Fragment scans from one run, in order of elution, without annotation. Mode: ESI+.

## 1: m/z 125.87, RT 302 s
40.80 3
69.09 4
72.88 4
82.75 4
85.03 100
97.11 9
97.84 9
98.77 6
106.51 10
107.99 7
113.47 61
114.34 13
121.89 15
122.64 9
123.40 4

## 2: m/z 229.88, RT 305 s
75.01 9
95.10 8
106.96 9
113.54 11
115.99 20
122.70 13
128.30 12
128.92 17
143.86 10
145.10 12
146.78 15
154.28 8
159.11 71
159.98 40
172.23 14
173.17 11
174.69 34
183.09 10
184.02 19
186.21 32
192.64 16
193.26 9
195.10 10
200.35 12
201.60 17
202.85 15
206.23 19
206.86 16
210.93 60
212.06 100
212.99 80
214.05 27
218.49 9
220.48 21
224.40 8
230.20 8

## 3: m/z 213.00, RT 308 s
71.08 12
81.16 2
84.96 6
85.89 2
93.53 2
96.88 18
109.05 3
111.04 17
126.99 3
129.01 3
135.05 4
142.02 9
143.03 100
148.84 4
153.18 2
158.84 13
168.34 4
170.49 2
171.80 3
176.12 6
177.08 14
181.25 5
188.67 7
194.25 11
195.01 70
196.16 6
198.03 2
198.73 3
200.14 5
201.91 2
202.82 3
203.84 5
208.00 3

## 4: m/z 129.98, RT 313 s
43.79 7
57.10 7
58.73 16
60.08 3
68.74 3
73.97 100
84.10 3
88.28 5
89.22 17
97.21 5
101.93 9
111.02 13
112.17 7
113.05 7
126.30 5

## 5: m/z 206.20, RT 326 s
105.12 10
121.39 11
121.99 100

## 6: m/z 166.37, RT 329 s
106.97 12
111.03 3
120.36 14
122.32 4
123.11 7
125.71 100
130.38 6
131.04 5
139.13 9
141.08 3
142.95 7
143.57 84
148.62 60
149.85 11
151.16 27
152.10 6
153.57 5
157.96 5
161.58 3
166.40 7

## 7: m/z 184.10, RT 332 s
71.05 16
83.49 7
86.00 13
86.75 10
96.98 13
98.17 12
99.23 28
102.03 9
110.99 5
112.71 6
113.92 71
119.28 8
122.16 4
122.93 5
124.21 9
128.03 15
136.98 8
140.07 13
140.92 19
141.85 5
142.94 8
146.32 4
148.62 15
154.01 11
154.92 12
156.13 18
159.60 45
160.71 24
164.97 69
166.07 100
166.97 17
170.57 6
172.48 3
177.92 4
178.71 8
180.97 4

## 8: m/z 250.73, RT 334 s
99.75 9
107.84 8
116.93 3
122.50 3
126.50 6
134.22 4
135.47 15
138.04 100
152.99 6
162.09 6
167.00 16
170.15 18
174.92 8
178.65 15
190.95 20
193.01 17
199.58 17
206.12 15
207.09 11
208.19 15
209.21 16
213.78 2
214.92 4
216.88 11
221.56 37
222.61 11
223.22 3
232.19 33
233.00 42
237.36 18
238.65 13
239.53 10
240.40 11
241.25 3
244.59 6
251.02 23

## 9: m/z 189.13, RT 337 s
106.83 8
112.52 2
115.94 3
121.06 2
124.83 8
134.84 100
135.89 2
137.09 6
143.99 2
146.02 5
147.90 3
152.66 56
153.55 2
155.13 2
157.89 12
159.89 3
160.82 3
162.96 7
165.82 2
170.22 3
171.02 32
172.13 7
175.72 7
176.57 4
177.17 2
178.58 5
184.04 9
184.78 5
189.05 8

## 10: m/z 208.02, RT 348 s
97.30 3
105.04 8
106.07 13
121.97 77
122.99 100
124.05 7
149.06 5
179.89 2
184.91 7
190.07 6
190.88 9

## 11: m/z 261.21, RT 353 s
97.90 6
107.01 12
125.65 14
153.44 5
167.18 7
171.82 8
176.23 10
178.23 9
184.46 15
188.94 100
189.84 6
191.11 5
196.40 17
197.96 8
203.17 13
204.29 9
206.47 91
209.09 8
214.83 25
216.97 9
217.80 5
218.64 29
219.81 7
224.64 19
229.50 11
232.03 19
234.07 24
237.71 7
241.99 8
242.86 13
244.00 8
250.37 15
251.02 10
252.55 18
256.89 6
260.87 20

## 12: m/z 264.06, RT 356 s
137.08 8
151.19 3
152.08 100
192.33 3
234.64 6
244.85 3
245.87 4
246.83 23
248.92 2
264.04 27

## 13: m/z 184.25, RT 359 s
68.56 6
70.78 13
83.01 7
86.03 6
97.08 19
97.82 5
98.98 21
112.11 11
113.20 7
114.05 100
121.89 27
123.01 4
124.63 7
125.99 3
129.72 6
137.04 14
140.76 61
141.95 10
142.83 30
153.94 27
156.09 9
156.87 12
159.71 14
160.72 34
161.83 11
164.77 49
166.06 60
167.10 42
168.07 7
169.39 18
170.69 12
171.87 29
176.56 9
178.57 9
181.49 9
184.53 39

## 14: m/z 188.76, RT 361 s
98.43 2
106.91 7
116.24 3
118.27 3
124.71 9
130.03 2
133.78 2
134.82 100
144.00 2
152.73 50
157.88 13
159.81 3
164.84 5
169.95 5
170.80 10
171.64 3
176.07 15
177.32 3
178.70 4
180.64 3
183.29 5
184.77 25
188.77 6

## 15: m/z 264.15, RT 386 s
136.93 6
150.80 5
152.09 100
244.92 3
246.21 4
246.90 41
264.14 24

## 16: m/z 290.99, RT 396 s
88.31 6
89.06 3
132.92 11
150.22 2
150.90 100
156.17 2
213.85 2
228.81 4
261.76 10
262.63 2
263.91 3
266.62 6
272.04 3
273.02 6
278.87 11
279.78 7
280.78 2
284.29 3
287.43 4

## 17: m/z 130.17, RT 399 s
41.04 8
42.39 4
56.93 5
59.06 4
59.99 6
69.97 5
73.91 100
79.08 4
84.25 6
85.19 4
88.04 8
100.28 7
113.02 7
113.83 9
120.08 5
123.72 4
127.91 5
130.44 2

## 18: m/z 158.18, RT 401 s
72.01 3
84.70 7
86.84 4
96.96 7
98.97 5
102.27 4
106.86 72
114.02 8
123.07 14
124.65 51
126.91 4
129.97 6
134.83 6
135.93 5
139.96 32
140.85 100
142.65 4
145.73 3
147.81 9
151.53 4
154.09 4
158.30 4

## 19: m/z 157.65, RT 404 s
71.03 3
85.40 2
86.19 3
87.11 7
89.49 2
95.14 4
96.95 5
98.10 2
99.07 3
100.90 2
102.09 4
106.84 56
114.04 3
115.95 7
124.75 47
129.85 8
133.69 4
138.96 4
140.05 36
140.90 100
144.96 5
146.70 3
147.69 9
154.66 2

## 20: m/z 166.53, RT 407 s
125.77 100
141.93 4
142.71 5
143.55 65
148.10 4
148.93 8
151.12 10
152.14 3
154.60 3
161.38 7
164.97 3
166.61 18

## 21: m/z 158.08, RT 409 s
74.99 2
85.08 2
87.05 5
94.93 3
96.81 3
106.90 74
107.93 2
114.05 7
115.82 2
124.67 43
126.99 2
128.57 3
129.90 13
140.76 100
141.86 8
146.89 4
147.84 7

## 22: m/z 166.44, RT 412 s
120.10 4
125.78 100
130.83 3
142.68 4
143.58 78
146.75 4
147.82 4
148.84 13
151.17 10
152.10 2
153.94 2
161.23 7
166.63 15

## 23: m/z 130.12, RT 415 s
41.88 5
55.02 9
57.03 17
70.93 13
73.95 100
84.32 7
85.05 21
88.12 12
89.37 7
100.98 9
113.19 5
118.35 12
127.39 14
129.77 5

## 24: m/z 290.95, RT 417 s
84.46 4
98.82 4
132.88 29
138.92 6
140.61 18
149.93 2
150.94 100
154.29 4
176.88 5
201.78 3
204.89 6
218.59 3
221.11 2
228.95 9
231.43 5
232.64 2
235.98 2
238.96 7
245.00 7
247.11 3
251.01 3
254.46 3
261.75 7
262.82 4
266.48 5
272.30 10
277.95 6
279.26 16
280.51 3
284.30 10

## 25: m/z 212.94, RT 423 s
71.17 14
80.85 6
82.14 7
88.31 6
94.95 9
109.10 13
110.83 7
120.87 11
125.95 11
133.90 8
137.38 18
143.05 45
148.73 6
152.26 9
157.27 17
157.87 13
166.16 12
166.84 40
168.13 6
171.88 14
177.10 33
182.96 20
183.84 66
185.39 10
186.85 7
189.20 13
189.87 18
193.99 59
195.01 100
196.00 8
201.69 55
203.55 13
204.59 9
207.36 17
212.68 60

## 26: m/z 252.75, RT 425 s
117.86 8
131.10 8
149.09 16
149.93 15
153.94 10
161.30 14
166.95 12
175.01 10
175.84 8
183.11 15
188.67 22
193.13 26
194.82 11
195.68 9
199.03 11
205.23 9
207.01 100
209.08 16
217.06 9
219.30 9
221.11 11
224.40 20
225.20 8
228.75 53
229.62 84
234.20 50
235.03 23
237.28 10
238.13 9
242.41 31
243.18 11
246.33 29
247.47 26
248.90 11
251.10 38
252.85 49

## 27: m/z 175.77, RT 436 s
87.04 8
129.89 5
131.08 4
133.61 4
142.76 3
147.06 4
147.81 9
151.74 2
156.95 100
158.01 17
163.35 11
165.40 12
166.17 8
171.10 5
172.26 14
175.59 5

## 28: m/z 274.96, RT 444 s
88.30 8
105.30 8
110.00 9
134.61 14
144.20 9
158.35 16
169.91 9
172.33 25
188.36 9
189.09 9
193.07 23
206.96 36
210.99 69
212.91 31
214.14 16
217.03 19
219.19 15
220.01 19
221.01 14
225.92 10
228.82 100
229.96 38
232.83 9
233.81 41
234.93 7
245.93 42
246.80 29
251.52 59
254.53 44
256.04 43
256.99 51
258.26 81
262.70 37
264.33 77
266.75 30
275.13 54

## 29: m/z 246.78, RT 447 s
83.81 6
84.87 6
89.02 10
98.90 5
106.80 100
110.05 4
120.36 6
129.73 4
137.89 8
140.01 14
162.77 6
165.90 5
178.81 3
181.77 7
183.06 8
185.82 9
190.30 9
191.63 12
192.97 5
198.41 7
201.02 23
212.12 5
216.12 4
217.31 23
218.72 17
222.72 8
228.10 21
228.94 50
230.14 5
233.22 7
235.46 11
236.20 12
236.90 6
239.60 9
242.68 5

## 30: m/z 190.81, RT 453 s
86.03 3
107.55 4
120.20 2
130.76 4
134.47 4
144.32 14
145.06 12
148.43 2
149.04 15
149.89 92
157.52 2
162.17 10
162.89 3
165.87 5
166.59 8
167.59 100
168.51 3
172.08 23
173.18 8
173.98 3
174.72 5
177.63 3
178.46 3
182.11 3
185.01 4
186.78 9
190.60 32

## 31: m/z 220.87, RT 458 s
105.20 14
121.86 100
122.98 11
145.78 3
147.99 4
156.67 2
163.14 7
165.65 3
174.89 5
177.03 3
178.04 3
178.82 2
180.75 3
184.88 3
192.93 8
196.68 3
197.93 5
201.75 8
203.04 15
204.20 7
205.05 8
208.24 20
212.80 2
214.89 4
215.65 2
220.93 10

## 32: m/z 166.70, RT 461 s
122.11 3
124.72 4
125.79 100
142.56 3
143.58 84
148.93 5
151.20 13
161.37 10
163.27 3
166.62 20

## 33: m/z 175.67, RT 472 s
72.93 4
86.92 31
88.73 9
102.72 14
111.93 5
113.56 4
115.87 24
120.08 6
128.70 11
129.86 26
131.05 19
132.97 3
134.28 19
141.63 5
143.12 9
144.01 5
147.70 100
148.56 9
151.47 8
152.13 3
152.86 12
157.34 42
157.95 18
158.85 11
159.91 12
160.82 17
162.74 35
163.59 11
164.21 5
165.53 41
168.86 7
169.64 8
172.14 48
175.71 54

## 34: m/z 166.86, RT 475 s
106.97 2
121.05 3
122.17 3
125.17 6
125.79 100
130.81 7
142.80 4
143.55 66
147.90 5
148.87 8
151.17 15
151.84 6
160.85 2
161.55 3
166.54 26

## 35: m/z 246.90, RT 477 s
70.89 8
84.74 23
89.21 12
98.90 6
105.88 8
106.92 100
129.76 3
139.24 7
140.48 39
168.37 5
182.96 5
184.79 4
188.80 5
191.68 4
197.10 6
200.01 3
201.06 14
201.99 16
204.95 12
210.15 9
211.23 7
216.92 4
218.29 9
218.91 4
221.48 3
222.62 17
228.62 37
233.89 3
236.17 8
238.38 28
240.57 3
243.27 7

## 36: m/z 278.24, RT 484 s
151.11 7
165.33 3
166.09 100
167.13 3
278.15 43

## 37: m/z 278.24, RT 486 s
151.05 9
166.04 100
167.09 2
278.16 48

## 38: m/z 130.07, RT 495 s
56.86 18
73.94 100
86.75 3
112.87 8
117.08 5
118.74 2
126.63 10

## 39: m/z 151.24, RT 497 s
88.91 14
106.92 4
109.81 16
113.94 3
126.87 14
127.79 100
128.71 4
130.04 9
132.81 18
133.95 4
144.72 3
145.75 4

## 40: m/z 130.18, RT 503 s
40.58 4
56.94 35
71.82 3
73.99 100
84.98 9
87.83 12
89.06 2
112.14 2
117.28 7
119.76 23
